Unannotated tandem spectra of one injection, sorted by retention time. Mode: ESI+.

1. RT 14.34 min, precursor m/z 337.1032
{121.0996, 11}; {146.0830, 11}; {187.0569, 12}; {188.9090, 14}; {222.1651, 13}; {254.1491, 16}; {312.0359, 10}; {334.2400, 12}; {335.2642, 10}; {337.1031, 100}

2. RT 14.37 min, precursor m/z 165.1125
{106.0656, 47}; {119.9741, 48}; {121.0453, 33}; {122.0692, 29}; {123.0722, 27}; {123.0870, 40}; {124.0857, 100}; {125.0773, 97}; {128.9575, 38}; {148.0793, 87}

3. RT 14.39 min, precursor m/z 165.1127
{81.0575, 6}; {119.9715, 7}; {123.0899, 4}; {124.0883, 16}; {125.0579, 15}; {134.0974, 6}; {148.0869, 16}; {149.0629, 5}; {165.1102, 100}

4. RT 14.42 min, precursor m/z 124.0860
{123.0908, 11}; {123.9599, 1}; {124.0383, 1}; {124.0861, 100}

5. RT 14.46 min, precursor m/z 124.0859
{83.0601, 1}; {124.0860, 100}

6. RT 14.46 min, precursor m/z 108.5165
{107.9579, 42}; {108.0803, 100}; {108.9764, 24}; {108.9991, 39}

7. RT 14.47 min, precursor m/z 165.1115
{121.0928, 5}; {123.0931, 10}; {124.0869, 19}; {126.0874, 4}; {135.0885, 5}; {136.0582, 5}; {137.0710, 5}; {147.0955, 10}; {148.0855, 21}; {165.1116, 100}

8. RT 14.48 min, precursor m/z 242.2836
{90.9755, 36}; {99.1126, 8}; {106.9472, 9}; {107.9631, 9}; {184.0733, 7}; {184.8895, 11}; {201.0518, 7}; {213.1385, 9}; {224.0632, 9}; {242.2861, 100}

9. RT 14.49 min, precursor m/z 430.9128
{82.9440, 15}; {90.9759, 53}; {146.9779, 12}; {158.9623, 41}; {226.9477, 100}; {284.1735, 12}; {294.9286, 16}; {362.9227, 26}; {365.0297, 12}; {388.7641, 12}

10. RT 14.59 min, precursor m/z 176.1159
{94.0644, 6}; {118.0630, 5}; {118.0894, 6}; {135.0905, 7}; {148.0997, 9}; {151.9390, 6}; {160.0986, 6}; {161.0861, 3}; {162.1026, 7}; {176.1139, 100}

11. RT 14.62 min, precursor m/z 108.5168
{90.9694, 100}

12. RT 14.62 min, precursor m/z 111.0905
{78.9997, 6}; {88.0032, 26}; {89.0009, 7}; {97.0088, 100}; {98.0057, 19}; {100.0113, 21}; {106.0126, 77}; {107.0115, 9}; {109.0173, 11}; {111.0909, 70}

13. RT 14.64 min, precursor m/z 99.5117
{74.9356, 3}; {88.0037, 44}; {88.0648, 3}; {97.0089, 100}; {98.0074, 20}

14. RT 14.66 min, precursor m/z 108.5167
{77.9970, 5}; {86.0047, 8}; {87.0049, 13}; {95.9827, 9}; {96.0089, 20}; {96.9926, 4}; {97.0109, 6}; {98.0133, 100}; {99.9291, 6}; {106.0112, 5}

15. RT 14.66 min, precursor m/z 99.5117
{74.9373, 2}; {78.9985, 3}; {87.0010, 5}; {88.0037, 45}; {89.0060, 4}; {96.0094, 9}; {97.0088, 100}; {98.0063, 12}

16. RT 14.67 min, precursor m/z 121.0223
{78.9296, 63}; {88.0069, 56}; {88.0210, 40}; {97.0305, 60}; {106.0138, 100}; {111.0173, 50}; {112.0173, 56}; {113.0169, 36}; {118.0239, 46}; {118.9632, 52}

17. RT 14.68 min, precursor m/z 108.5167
{78.0007, 13}; {86.0053, 17}; {87.0045, 100}; {89.0083, 13}; {95.0108, 21}; {96.0091, 79}; {97.0080, 19}; {98.0124, 84}; {105.0135, 22}; {106.0144, 16}

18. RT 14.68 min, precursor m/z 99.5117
{77.9926, 3}; {87.0038, 17}; {87.9769, 3}; {88.0040, 49}; {88.0703, 3}; {88.9993, 4}; {92.9461, 4}; {96.0082, 26}; {97.0082, 100}; {98.0081, 15}

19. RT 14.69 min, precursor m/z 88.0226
{85.0061, 100}

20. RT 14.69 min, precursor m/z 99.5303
{78.9962, 6}; {87.0034, 67}; {88.0040, 38}; {88.0240, 11}; {89.0047, 11}; {95.9850, 8}; {96.0089, 71}; {97.0092, 100}; {97.0289, 31}; {98.0046, 20}

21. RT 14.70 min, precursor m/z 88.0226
{77.9987, 27}; {86.0058, 100}

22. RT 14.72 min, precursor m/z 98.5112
{77.9997, 11}; {86.0080, 14}; {87.0035, 76}; {88.0046, 5}; {88.0226, 7}; {90.9248, 3}; {90.9462, 13}; {95.0107, 11}; {96.0088, 100}; {97.0073, 24}

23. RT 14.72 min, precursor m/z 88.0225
{78.9977, 42}; {82.9953, 16}; {86.0068, 100}

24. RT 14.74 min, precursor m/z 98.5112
{77.9981, 11}; {86.0051, 7}; {86.9832, 2}; {87.0040, 88}; {88.0027, 2}; {88.0255, 2}; {90.9477, 9}; {95.0113, 11}; {95.0301, 5}; {96.0090, 100}

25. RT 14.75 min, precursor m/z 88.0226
{78.0013, 91}; {82.9182, 30}; {82.9974, 20}; {85.0092, 34}; {86.0056, 100}; {86.0258, 39}

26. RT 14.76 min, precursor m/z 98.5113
{77.9984, 8}; {86.0065, 7}; {87.0037, 93}; {87.0764, 2}; {88.0041, 5}; {90.9453, 6}; {91.1099, 2}; {93.0129, 2}; {95.0109, 8}; {96.0087, 100}

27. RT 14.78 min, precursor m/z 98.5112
{77.9989, 3}; {86.0054, 9}; {87.0036, 88}; {88.0066, 4}; {88.0272, 2}; {90.9451, 7}; {95.0080, 2}; {95.0308, 3}; {96.0084, 100}; {97.0087, 5}

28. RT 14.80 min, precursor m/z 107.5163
{85.9417, 19}; {86.0044, 100}; {87.0043, 62}; {95.0110, 47}; {96.0122, 18}; {99.1366, 28}; {104.0321, 37}

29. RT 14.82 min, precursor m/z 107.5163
{75.0057, 28}; {77.9991, 21}; {84.0349, 19}; {86.0068, 69}; {95.0108, 100}; {104.0388, 29}

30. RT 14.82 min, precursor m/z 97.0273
{78.0009, 5}; {86.0046, 10}; {87.0036, 100}; {90.9459, 5}; {94.0098, 5}; {95.0121, 8}

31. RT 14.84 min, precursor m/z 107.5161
{77.9965, 23}; {86.0060, 100}; {86.0238, 13}; {88.0244, 10}; {88.9501, 5}; {94.0106, 15}; {95.0113, 43}; {96.0091, 16}; {97.0128, 15}

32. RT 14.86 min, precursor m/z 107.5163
{77.0003, 49}; {86.0065, 100}; {87.0048, 37}; {89.9627, 27}; {95.0061, 63}; {96.0107, 53}; {97.0071, 37}; {97.9503, 27}; {98.0103, 43}

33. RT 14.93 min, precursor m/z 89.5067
{77.9986, 8}; {86.0052, 7}; {87.0035, 100}; {87.0689, 2}; {88.0030, 1}

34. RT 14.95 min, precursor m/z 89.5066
{77.0020, 1}; {77.9987, 8}; {86.0050, 5}; {87.0035, 100}

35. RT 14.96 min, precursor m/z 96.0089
{77.9960, 5}; {79.9430, 6}; {86.0065, 7}; {87.0035, 100}; {96.0080, 54}

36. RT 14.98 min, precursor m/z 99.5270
{77.9960, 6}; {79.0188, 5}; {86.0077, 7}; {87.0039, 100}; {88.0228, 4}; {90.9471, 16}; {95.0086, 4}; {96.0087, 62}; {97.0088, 5}; {98.0129, 7}

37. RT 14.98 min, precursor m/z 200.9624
{106.9908, 19}; {114.9708, 79}; {128.9475, 59}; {146.9588, 30}; {158.0079, 23}; {158.9594, 100}; {169.9736, 20}; {176.0002, 21}; {176.9710, 96}; {177.9702, 23}

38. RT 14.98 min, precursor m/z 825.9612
{263.8960, 18}; {390.7656, 17}; {469.9271, 15}; {693.9451, 29}; {695.9402, 26}; {719.9349, 16}; {758.3522, 17}; {760.1194, 18}; {775.0691, 16}; {825.9710, 100}

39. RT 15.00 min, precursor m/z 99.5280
{86.0048, 10}; {87.0035, 100}; {88.0062, 4}; {89.0032, 4}; {90.9463, 46}; {95.0098, 5}; {96.0090, 75}; {96.9923, 3}; {97.0103, 7}; {98.0053, 4}

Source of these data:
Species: Citrus sinensis
Mass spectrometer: maXis 4G
Preparation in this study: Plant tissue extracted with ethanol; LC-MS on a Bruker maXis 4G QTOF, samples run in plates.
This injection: genotype: rootstock: Swingle; material: Leaf; hlb disease rating: 3; strain: Valencia
Study: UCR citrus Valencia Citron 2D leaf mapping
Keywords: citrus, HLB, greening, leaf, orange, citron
